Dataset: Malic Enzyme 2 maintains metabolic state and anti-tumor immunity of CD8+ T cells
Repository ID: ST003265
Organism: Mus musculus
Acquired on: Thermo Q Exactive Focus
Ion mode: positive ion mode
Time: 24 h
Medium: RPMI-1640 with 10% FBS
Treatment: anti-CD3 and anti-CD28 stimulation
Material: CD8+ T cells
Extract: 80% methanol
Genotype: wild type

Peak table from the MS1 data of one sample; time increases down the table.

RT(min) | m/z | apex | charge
16.32 | 911.824 | 1.5e5 | -
16.33 | 837.458 | 4.1e5 | 1
16.33 | 908.744 | 3.6e5 | 3
16.33 | 989.267 | 3.2e5 | -
16.33 | 906.827 | 2.7e5 | 3
16.33 | 837.150 | 2.6e5 | -
16.33 | 910.575 | 2.6e5 | 3
16.33 | 838.840 | 2.2e5 | -
16.33 | 777.568 | 2.1e5 | -
16.33 | 838.994 | 2.1e5 | -
16.33 | 991.630 | 1.8e5 | -
16.33 | 909.907 | 1.6e5 | 2
16.33 | 839.380 | 1.5e5 | -
16.33 | 995.716 | 1.4e5 | -
16.33 | 842.453 | 1.3e5 | -
16.35 | 837.303 | 3.7e5 | -
16.35 | 904.746 | 3.2e5 | -
16.35 | 146.165 | 3.2e5 | -
16.35 | 989.722 | 3.0e5 | -
16.35 | 837.689 | 2.3e5 | 1
16.35 | 909.161 | 2.1e5 | -
16.35 | 911.990 | 2.0e5 | -
16.35 | 912.740 | 1.7e5 | -
16.35 | 993.172 | 1.7e5 | -
16.35 | 842.530 | 1.6e5 | -
16.35 | 775.640 | 1.5e5 | -
16.35 | 991.811 | 1.4e5 | -
16.35 | 776.924 | 1.3e5 | -
16.36 | 97.991 | 4.0e5 | -
16.36 | 907.328 | 4.0e5 | -
16.36 | 989.631 | 3.4e5 | -
16.36 | 195.968 | 3.3e5 | -
16.36 | 906.911 | 3.0e5 | 2
16.36 | 840.763 | 3.0e5 | -
16.36 | 991.447 | 2.5e5 | 1
16.36 | 910.742 | 2.5e5 | -
16.36 | 837.611 | 2.2e5 | -
16.36 | 840.607 | 1.8e5 | -
16.36 | 840.839 | 1.8e5 | -
16.36 | 991.174 | 1.8e5 | -
16.36 | 995.444 | 1.7e5 | -
16.36 | 842.376 | 1.7e5 | -
16.36 | 840.994 | 1.5e5 | -
16.36 | 910.992 | 1.5e5 | -
16.36 | 989.813 | 1.3e5 | -
16.38 | 839.071 | 2.2e5 | -
16.38 | 910.158 | 2.0e5 | 3
16.38 | 991.264 | 2.0e5 | -
16.38 | 906.660 | 2.0e5 | -
16.38 | 260.880 | 1.8e5 | -
16.38 | 775.283 | 1.7e5 | -
16.38 | 840.454 | 1.3e5 | -
16.38 | 840.376 | 1.1e5 | -
16.39 | 906.995 | 5.4e5 | -
16.39 | 838.378 | 3.2e5 | -
16.39 | 908.243 | 2.9e5 | -
16.39 | 986.358 | 2.2e5 | -
16.39 | 906.745 | 2.1e5 | -
16.39 | 991.719 | 1.9e5 | -
16.39 | 223.045 | 1.7e5 | -
16.39 | 779.352 | 1.5e5 | -
16.39 | 838.762 | 1.4e5 | -
16.39 | 993.263 | 1.3e5 | -
16.41 | 834.842 | 4.3e5 | -
16.41 | 837.226 | 3.7e5 | -
16.41 | 908.910 | 3.1e5 | -
16.41 | 989.357 | 2.9e5 | -
16.41 | 154.005 | 2.7e5 | -
16.41 | 906.410 | 2.7e5 | -
16.41 | 836.918 | 2.6e5 | -
16.41 | 839.225 | 2.6e5 | -
16.41 | 177.958 | 2.6e5 | -
16.41 | 910.659 | 2.3e5 | -
16.41 | 993.081 | 2.1e5 | -
16.41 | 840.685 | 1.7e5 | -
16.41 | 780.636 | 1.6e5 | -
16.41 | 324.928 | 1.4e5 | -
16.41 | 241.049 | 1.3e5 | -
16.41 | 773.275 | 1.3e5 | -
16.42 | 986.814 | 4.7e5 | -
16.42 | 837.380 | 3.6e5 | -
16.42 | 836.610 | 2.7e5 | -
16.42 | 649.183 | 1.6e5 | -
16.44 | 627.201 | 8.8e5 | 1
16.44 | 837.535 | 4.0e5 | -
16.44 | 988.994 | 2.2e5 | -
16.44 | 912.657 | 1.7e5 | -
16.44 | 989.904 | 1.6e5 | -
16.44 | 139.018 | 1.5e5 | -
16.44 | 840.146 | 1.5e5 | -
16.45 | 908.659 | 2.3e5 | -
16.45 | 992.807 | 1.7e5 | -
16.45 | 263.038 | 1.5e5 | -
16.45 | 992.625 | 1.5e5 | -
16.47 | 133.134 | 1.5e6 | 1
16.47 | 986.448 | 4.0e5 | -
16.47 | 143.995 | 3.4e5 | -
16.47 | 990.627 | 2.9e5 | -
16.47 | 159.016 | 2.8e5 | -
16.47 | 910.241 | 1.6e5 | -
16.47 | 910.075 | 1.5e5 | -
16.47 | 242.907 | 1.5e5 | -
16.47 | 987.173 | 1.3e5 | -
16.48 | 775.211 | 1.6e5 | -
16.48 | 838.301 | 1.5e5 | -
16.48 | 776.782 | 1.2e5 | -
16.50 | 218.984 | 3.1e5 | -
16.50 | 914.489 | 1.5e5 | -
16.51 | 986.905 | 3.0e5 | -
16.51 | 909.991 | 2.3e5 | -
16.51 | 990.264 | 1.5e5 | -
16.51 | 990.082 | 1.4e5 | -
16.51 | 990.354 | 1.3e5 | 1
16.53 | 775.354 | 2.3e5 | -
16.53 | 908.409 | 1.6e5 | -
16.53 | 157.017 | 1.1e5 | -
16.54 | 992.717 | 1.8e5 | -
16.54 | 988.353 | 1.7e5 | -
16.54 | 904.997 | 1.6e5 | -
16.54 | 198.044 | 1.6e5 | -
16.54 | 992.442 | 1.4e5 | -
16.54 | 839.915 | 1.1e5 | -
16.56 | 907.992 | 2.1e5 | -
16.56 | 185.021 | 1.4e5 | -
16.56 | 908.577 | 1.4e5 | -
16.56 | 991.083 | 1.3e5 | -
16.58 | 986.265 | 1.9e5 | -
16.58 | 907.575 | 1.5e5 | 3
16.58 | 776.996 | 1.5e5 | -
16.58 | 909.823 | 1.2e5 | -
16.59 | 990.901 | 2.0e5 | -
16.59 | 112.978 | 1.8e5 | -
16.59 | 924.030 | 1.4e5 | -
16.59 | 905.993 | 1.4e5 | -
16.59 | 909.657 | 1.2e5 | -
16.61 | 84.081 | 1.4e6 | -
16.61 | 237.979 | 2.2e5 | -
16.61 | 236.945 | 1.5e5 | -
16.62 | 127.123 | 1.4e6 | -
16.62 | 838.610 | 1.7e5 | -
16.62 | 839.072 | 1.3e5 | -
16.62 | 297.991 | 1.3e5 | -
16.62 | 921.944 | 1.1e5 | -
16.62 | 918.221 | 1.1e5 | -
16.64 | 920.216 | 2.5e5 | -
16.64 | 920.309 | 2.0e5 | -
16.64 | 920.399 | 2.0e5 | -
16.64 | 907.824 | 1.9e5 | -
16.64 | 297.022 | 1.2e5 | -
16.67 | 922.307 | 1.9e5 | -
16.67 | 240.990 | 1.7e5 | -
16.68 | 187.945 | 2.6e5 | -
16.68 | 141.113 | 2.1e5 | -
16.68 | 838.301 | 2.0e5 | -
16.68 | 834.688 | 1.8e5 | -
16.68 | 359.124 | 1.7e5 | -
16.70 | 230.186 | 2.2e5 | -
16.70 | 162.005 | 1.6e5 | -
16.71 | 118.086 | 1.0e6 | -
16.71 | 199.039 | 4.5e5 | -
16.71 | 906.327 | 3.2e5 | -
16.71 | 909.740 | 1.7e5 | -
16.71 | 992.717 | 1.6e5 | -
16.73 | 904.663 | 5.3e5 | -
16.73 | 128.126 | 1.3e5 | -
16.74 | 170.092 | 2.3e5 | -
16.74 | 778.637 | 1.1e5 | -
16.77 | 834.765 | 2.9e5 | -
16.77 | 836.995 | 1.9e5 | -
16.77 | 838.147 | 1.2e5 | -
16.79 | 835.073 | 4.4e5 | -
16.79 | 988.629 | 4.4e5 | -
16.79 | 835.151 | 4.0e5 | -
16.79 | 182.032 | 3.4e5 | -
16.79 | 908.075 | 2.8e5 | -
16.79 | 906.076 | 2.1e5 | 2
16.79 | 988.356 | 1.9e5 | -
16.79 | 911.907 | 1.6e5 | -
16.79 | 775.211 | 1.5e5 | -
16.79 | 777.139 | 1.4e5 | -
16.80 | 836.533 | 3.0e5 | -
16.80 | 990.446 | 2.7e5 | -
16.80 | 908.243 | 2.7e5 | -
16.80 | 990.810 | 2.2e5 | -
16.80 | 776.924 | 1.9e5 | -
16.80 | 988.993 | 1.8e5 | -
16.80 | 908.410 | 1.4e5 | -
16.80 | 254.975 | 1.2e5 | -
16.82 | 986.631 | 6.9e5 | -
16.82 | 986.722 | 4.9e5 | -
16.82 | 906.494 | 3.8e5 | -
16.82 | 986.448 | 3.7e5 | -
16.82 | 908.158 | 3.1e5 | -
16.82 | 836.687 | 3.0e5 | -
16.82 | 988.903 | 2.8e5 | -
16.82 | 835.305 | 2.5e5 | -
16.82 | 990.354 | 1.7e5 | -
16.83 | 904.579 | 6.0e5 | -
16.83 | 986.540 | 4.7e5 | -
16.83 | 836.610 | 3.1e5 | -
16.83 | 835.382 | 2.8e5 | -
16.83 | 990.718 | 2.3e5 | -
16.83 | 838.224 | 2.3e5 | -
16.83 | 112.087 | 2.0e5 | -
16.83 | 220.925 | 1.9e5 | -
16.83 | 777.067 | 1.8e5 | -
16.83 | 398.213 | 1.8e5 | -
16.85 | 834.919 | 4.9e5 | -
16.85 | 836.764 | 4.3e5 | -
16.85 | 904.913 | 2.3e5 | -
16.85 | 986.266 | 1.8e5 | -
16.85 | 909.657 | 1.2e5 | -
16.86 | 904.328 | 4.2e5 | 2
16.86 | 775.354 | 3.2e5 | -
16.86 | 988.447 | 3.1e5 | -
16.86 | 775.497 | 3.1e5 | -
16.86 | 836.841 | 2.0e5 | -
16.86 | 838.455 | 1.6e5 | -
16.86 | 834.687 | 1.6e5 | -
16.86 | 990.900 | 1.1e5 | -
16.88 | 904.412 | 5.0e5 | -
16.88 | 988.538 | 2.8e5 | -
16.88 | 189.179 | 1.9e5 | -
16.88 | 907.659 | 1.3e5 | -
16.88 | 990.993 | 1.2e5 | -
16.88 | 989.990 | 1.1e5 | -
16.89 | 835.228 | 3.0e5 | -
16.89 | 904.162 | 2.8e5 | 3
16.89 | 986.357 | 2.7e5 | -
16.89 | 990.536 | 2.1e5 | -
16.89 | 838.532 | 1.9e5 | -
16.89 | 839.838 | 1.4e5 | -
16.91 | 904.245 | 4.8e5 | 2
16.91 | 834.996 | 4.8e5 | -
16.91 | 906.244 | 4.4e5 | -
16.91 | 986.904 | 3.8e5 | -
16.91 | 906.160 | 3.2e5 | -
16.91 | 987.086 | 2.7e5 | -
16.91 | 986.995 | 2.5e5 | -
16.91 | 838.610 | 1.4e5 | -
16.91 | 857.571 | 1.3e5 | -
16.92 | 988.811 | 2.8e5 | -
16.92 | 140.004 | 2.4e5 | -
16.92 | 778.424 | 1.9e5 | -
16.92 | 774.273 | 1.2e5 | -
16.92 | 991.079 | 1.1e5 | -
16.94 | 986.813 | 4.8e5 | -
16.94 | 906.828 | 1.1e5 | -
16.96 | 906.410 | 3.8e5 | -
16.96 | 988.720 | 2.9e5 | -
16.96 | 992.897 | 2.0e5 | -
16.96 | 992.716 | 1.6e5 | -
16.96 | 952.857 | 1.5e5 | -
16.97 | 777.139 | 2.4e5 | -
16.97 | 776.995 | 2.2e5 | -
16.97 | 775.283 | 2.2e5 | -
16.97 | 838.070 | 1.5e5 | -
16.99 | 177.061 | 7.0e5 | -
16.99 | 155.079 | 6.0e5 | -
16.99 | 908.326 | 2.5e5 | -
16.99 | 836.996 | 1.8e5 | -
16.99 | 297.020 | 1.6e5 | -
16.99 | 905.994 | 1.5e5 | -
16.99 | 908.494 | 1.2e5 | -
17.00 | 909.822 | 2.5e5 | -
17.00 | 217.054 | 1.7e5 | -
17.02 | 115.087 | 1.3e6 | -
17.02 | 70.065 | 4.8e5 | -
17.02 | 775.569 | 3.1e5 | -
17.02 | 907.909 | 1.7e5 | -
17.02 | 837.072 | 1.2e5 | -
17.02 | 911.740 | 1.2e5 | -
17.02 | 139.998 | 1.2e5 | -
17.02 | 231.065 | 1.2e5 | -
17.03 | 116.986 | 6.7e5 | -
17.03 | 275.935 | 1.6e5 | -
17.03 | 992.627 | 1.3e5 | -
17.03 | 993.986 | 1.3e5 | -
17.05 | 836.456 | 2.0e5 | -
17.05 | 840.223 | 1.7e5 | -
17.06 | 188.176 | 1.6e6 | -
17.08 | 775.426 | 2.2e5 | -
17.08 | 83.060 | 1.7e5 | -
17.08 | 837.149 | 1.4e5 | -
17.09 | 234.181 | 6.7e5 | -
17.09 | 909.907 | 1.5e5 | -
17.09 | 910.075 | 1.2e5 | -
17.15 | 222.914 | 1.6e5 | -
17.18 | 775.641 | 1.7e5 | -
17.21 | 200.932 | 4.8e5 | -
17.23 | 329.160 | 1.2e5 | -
17.27 | 203.150 | 1.2e6 | 1
17.27 | 835.228 | 1.2e5 | -
17.35 | 142.134 | 1.3e6 | -
17.38 | 834.919 | 1.7e5 | -
17.40 | 281.048 | 6.0e5 | -
17.41 | 239.001 | 1.0e6 | -
17.43 | 254.975 | 1.8e5 | -
17.47 | 161.024 | 4.2e5 | -
17.49 | 611.185 | 1.2e5 | -
17.52 | 836.765 | 1.1e5 | -
17.55 | 338.163 | 1.7e5 | -
17.56 | 73.084 | 3.1e5 | -
17.58 | 834.918 | 2.2e5 | -
17.58 | 273.087 | 1.5e5 | -
17.59 | 904.579 | 2.6e5 | -
17.59 | 906.329 | 1.7e5 | -
17.59 | 836.533 | 1.3e5 | -
17.59 | 333.025 | 1.2e5 | -
17.61 | 197.101 | 2.0e6 | 1
17.61 | 176.116 | 9.3e5 | 1
17.61 | 157.108 | 2.9e5 | -
17.61 | 317.060 | 2.1e5 | -
17.61 | 112.087 | 1.6e5 | -
17.61 | 339.042 | 1.3e5 | -
17.61 | 295.069 | 1.2e5 | -
17.62 | 219.083 | 1.1e6 | 1
17.62 | 179.090 | 3.1e5 | -
17.62 | 259.075 | 2.1e5 | -
17.62 | 254.092 | 1.6e5 | -
17.62 | 253.058 | 1.1e5 | -
17.64 | 158.092 | 8.6e5 | -
17.64 | 175.122 | 7.5e5 | -
17.64 | 175.110 | 1.3e5 | -
17.64 | 847.294 | 1.3e5 | -
17.64 | 213.075 | 1.1e5 | -
17.65 | 175.115 | 7.2e5 | -
17.65 | 130.098 | 5.6e5 | -
17.65 | 169.095 | 3.2e5 | -
17.65 | 175.087 | 1.9e5 | -
17.67 | 130.086 | 9.0e5 | 1
17.67 | 175.114 | 4.9e5 | -
17.67 | 191.077 | 3.9e5 | -
17.67 | 175.150 | 1.9e5 | -
17.68 | 147.113 | 2.1e6 | 1
17.68 | 89.107 | 1.1e6 | -
17.68 | 175.152 | 1.4e5 | -
17.70 | 324.217 | 1.3e5 | -
17.70 | 223.045 | 1.2e5 | -
17.71 | 175.124 | 3.9e5 | -
17.73 | 230.186 | 1.9e5 | -
17.88 | 175.122 | 5.7e5 | -
17.88 | 175.125 | 2.2e5 | -
17.90 | 175.115 | 2.0e5 | -
17.94 | 189.134 | 1.7e5 | -
17.97 | 904.664 | 1.9e5 | -
18.02 | 175.114 | 1.8e5 | -
18.15 | 304.124 | 1.3e5 | -
18.20 | 189.160 | 4.9e5 | 1
18.35 | 161.128 | 7.1e5 | 1
18.35 | 144.102 | 2.3e5 | -
18.40 | 260.197 | 4.5e5 | 1
18.44 | 246.181 | 1.8e6 | 1
18.47 | 243.158 | 1.2e5 | -
18.67 | 179.128 | 5.5e5 | 2
18.69 | 358.253 | 3.2e5 | -
18.73 | 357.250 | 1.7e6 | -
18.75 | 98.071 | 1.2e5 | -
18.78 | 149.023 | 2.2e6 | -
18.78 | 142.035 | 2.0e6 | -
18.84 | 134.997 | 1.4e5 | -
18.86 | 142.035 | 2.1e6 | -
18.86 | 297.022 | 2.0e5 | -
18.89 | 217.107 | 4.3e5 | -
18.93 | 142.035 | 2.1e6 | -
18.93 | 163.039 | 1.6e6 | -
18.95 | 119.118 | 2.4e5 | -
18.98 | 198.971 | 1.4e5 | -
19.07 | 217.107 | 4.1e5 | -
19.10 | 149.023 | 2.2e6 | -
19.10 | 98.975 | 2.0e6 | -
19.10 | 257.924 | 1.5e5 | -
19.16 | 142.035 | 2.3e6 | -
19.21 | 195.977 | 7.8e5 | -
19.21 | 282.973 | 2.6e5 | -
19.21 | 175.144 | 1.3e5 | -
19.22 | 259.957 | 6.0e5 | -
19.22 | 217.107 | 4.3e5 | -
19.22 | 369.250 | 3.0e5 | 1
19.24 | 185.128 | 1.5e5 | -
19.27 | 149.023 | 2.2e6 | -
19.34 | 217.107 | 4.4e5 | -
19.36 | 72.081 | 1.3e5 | -
19.37 | 149.023 | 2.3e6 | -
19.43 | 302.968 | 1.3e5 | -
19.45 | 303.965 | 1.7e5 | -
19.47 | 98.975 | 2.0e6 | -
19.47 | 178.951 | 7.2e5 | -
19.48 | 149.023 | 2.3e6 | -
19.57 | 176.023 | 5.3e5 | -
19.69 | 301.968 | 1.0e6 | -
19.71 | 165.051 | 2.3e6 | -
19.71 | 217.107 | 4.4e5 | -
19.75 | 218.034 | 6.6e5 | 1
19.77 | 278.952 | 2.4e5 | -
19.77 | 321.913 | 1.9e5 | -
19.86 | 218.186 | 3.2e5 | -
19.97 | 167.048 | 3.6e5 | -
19.97 | 183.061 | 3.0e5 | 1
19.98 | 126.022 | 1.7e5 | -
